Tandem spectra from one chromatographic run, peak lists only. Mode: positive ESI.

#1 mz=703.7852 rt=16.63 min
263.065 8
285.014 11
365.073 10
419.178 56
503.353 8
569.348 100
570.349 35
651.392 7
701.434 38
701.796 19

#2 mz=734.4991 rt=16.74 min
272.023 17
313.104 15
326.054 15
340.099 88
341.088 100
343.084 88
375.287 92
376.307 13
377.313 39
664.317 15

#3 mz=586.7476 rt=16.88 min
474.299 52
475.331 16
476.279 4
530.330 100
531.334 27
532.316 5

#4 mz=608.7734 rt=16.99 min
355.037 77
371.387 65
542.149 100
551.290 80
564.313 95
579.172 65
590.460 75
591.363 67
592.092 86
595.112 72

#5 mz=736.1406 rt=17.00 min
272.023 6
312.109 12
325.104 12
326.081 9
340.107 100
341.055 71
342.090 27
343.052 18
375.308 12
377.307 16

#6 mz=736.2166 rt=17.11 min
272.006 12
312.110 8
325.090 13
340.076 100
341.108 57
342.094 22
343.063 21
377.286 17
666.284 9
669.279 24

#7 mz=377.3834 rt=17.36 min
183.107 12
227.160 9
251.179 37
252.195 13
253.182 24
283.200 15
293.163 100
294.192 20
297.206 13
307.143 15

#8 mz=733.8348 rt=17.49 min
272.033 28
340.109 100
342.069 22
375.308 40
376.259 25
606.197 23
664.223 27
665.283 30
716.319 50
717.347 29

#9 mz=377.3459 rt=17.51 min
157.142 16
223.161 15
249.147 59
250.137 32
251.163 100
253.140 15
283.190 16
293.188 100
297.181 14
307.202 27

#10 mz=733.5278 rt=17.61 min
251.179 51
272.056 40
340.062 98
342.063 27
375.306 59
376.283 100
377.306 27
394.298 31
716.324 57
717.300 24

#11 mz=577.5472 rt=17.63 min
239.215 45
247.266 35
265.280 93
321.317 38
343.023 48
531.235 36
537.428 44
559.209 34
567.037 53
575.330 100

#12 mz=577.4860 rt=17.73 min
239.029 17
263.267 31
265.271 100
319.229 21
321.246 21
473.104 16
525.433 16
547.537 26
561.114 17
575.385 74

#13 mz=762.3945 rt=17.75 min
575.579 28
576.572 10
577.474 100
578.460 30

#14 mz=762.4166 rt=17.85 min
575.606 24
576.627 9
577.489 100
578.440 34

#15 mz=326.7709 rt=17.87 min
184.076 4
186.229 100
187.227 14
259.276 4
269.073 5
282.234 9
303.802 10
305.070 6
305.949 4

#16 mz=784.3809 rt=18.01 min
444.320 37
599.437 18
714.260 100
715.241 33
754.244 11
755.394 12
757.334 14
764.313 26
765.266 15
766.290 17

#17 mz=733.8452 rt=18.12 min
251.171 39
272.015 40
274.047 20
340.030 49
342.063 31
375.322 53
376.283 100
377.306 30
394.275 37
664.259 20

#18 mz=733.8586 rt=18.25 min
251.173 46
271.996 43
274.046 24
340.045 58
342.086 39
375.282 62
376.285 100
377.217 28
394.307 27
664.284 19

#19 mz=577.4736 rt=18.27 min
247.201 75
478.676 55
498.766 54
499.085 47
531.593 43
531.774 53
537.660 44
544.033 52
548.117 55
553.263 100

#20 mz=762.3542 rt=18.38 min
575.479 22
576.455 10
577.487 100
578.475 32
663.435 4

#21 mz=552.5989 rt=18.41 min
361.885 100
489.452 9
490.687 9
491.297 14
491.901 11
492.667 12
493.203 18
494.123 8
523.259 15
523.706 11

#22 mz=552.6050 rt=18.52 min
359.870 17
361.874 100
362.932 24
474.138 14
491.964 17
492.432 25
493.016 17
522.966 12
523.589 14
524.023 15

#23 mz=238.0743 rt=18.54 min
178.116 5
190.942 6
192.112 7
206.021 100
209.010 6
218.003 13
218.853 11
219.113 5
235.933 25

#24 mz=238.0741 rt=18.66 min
191.967 7
206.060 100
207.089 5
217.931 9
219.041 12
220.048 7
235.950 13

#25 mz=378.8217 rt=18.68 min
240.933 41
252.118 42
264.765 51
269.020 39
278.950 71
320.813 100
322.805 33
332.851 39
333.861 40
354.400 40

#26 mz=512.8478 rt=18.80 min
437.191 76
486.728 64
487.792 67
488.275 62
489.548 73
491.572 79
492.323 63
494.743 63
507.605 79
509.268 100

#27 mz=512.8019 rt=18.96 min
455.191 64
473.026 58
484.730 73
485.682 81
487.688 100
489.650 72
490.431 72
491.309 68
491.977 61
496.109 62

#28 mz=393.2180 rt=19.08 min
199.137 15
251.092 8
253.204 16
267.152 20
268.153 100
269.170 21
323.240 12
335.265 17
375.242 7
376.336 7

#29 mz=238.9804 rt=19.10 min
109.147 51
165.165 89
173.878 54
179.866 32
190.990 49
195.053 29
200.990 100
210.990 27
219.168 90
220.821 60

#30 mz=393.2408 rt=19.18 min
171.059 15
251.153 14
267.086 39
268.116 100
269.147 53
291.138 16
299.265 14
335.291 15
336.194 17
376.352 17

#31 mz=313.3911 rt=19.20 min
103.070 19
113.003 22
123.009 27
165.165 16
229.120 13
254.897 17
257.254 100
286.928 13
289.991 15
293.733 27

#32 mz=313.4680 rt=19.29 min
123.058 25
125.124 29
138.878 30
159.139 44
221.211 27
239.194 47
240.209 22
257.216 100
276.991 33
295.809 33

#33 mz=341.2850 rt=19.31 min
123.156 42
125.010 40
137.174 72
151.107 66
167.154 41
223.147 51
250.147 41
285.290 100
286.350 61
325.209 37

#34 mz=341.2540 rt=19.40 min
123.139 100
131.940 37
151.174 41
172.990 38
192.147 71
201.209 42
265.163 34
285.289 48
313.897 38
314.152 43

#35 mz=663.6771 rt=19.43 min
495.155 6
496.130 5
497.264 5
551.276 53
552.243 26
553.332 9
607.321 100
608.285 38
609.497 5

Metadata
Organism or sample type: Fungi
Instrument: amaZon X
Preparation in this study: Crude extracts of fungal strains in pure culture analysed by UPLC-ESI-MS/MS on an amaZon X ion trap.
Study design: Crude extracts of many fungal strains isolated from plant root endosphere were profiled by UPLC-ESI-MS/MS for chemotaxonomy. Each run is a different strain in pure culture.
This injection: method: UPLC-ESI-MS/MS, amaZon X; material: crude extract of pure fungal culture; setting: root endosphere isolate
Study: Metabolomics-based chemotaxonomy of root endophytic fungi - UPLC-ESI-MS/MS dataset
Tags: Endophytes, Fungi
MassIVE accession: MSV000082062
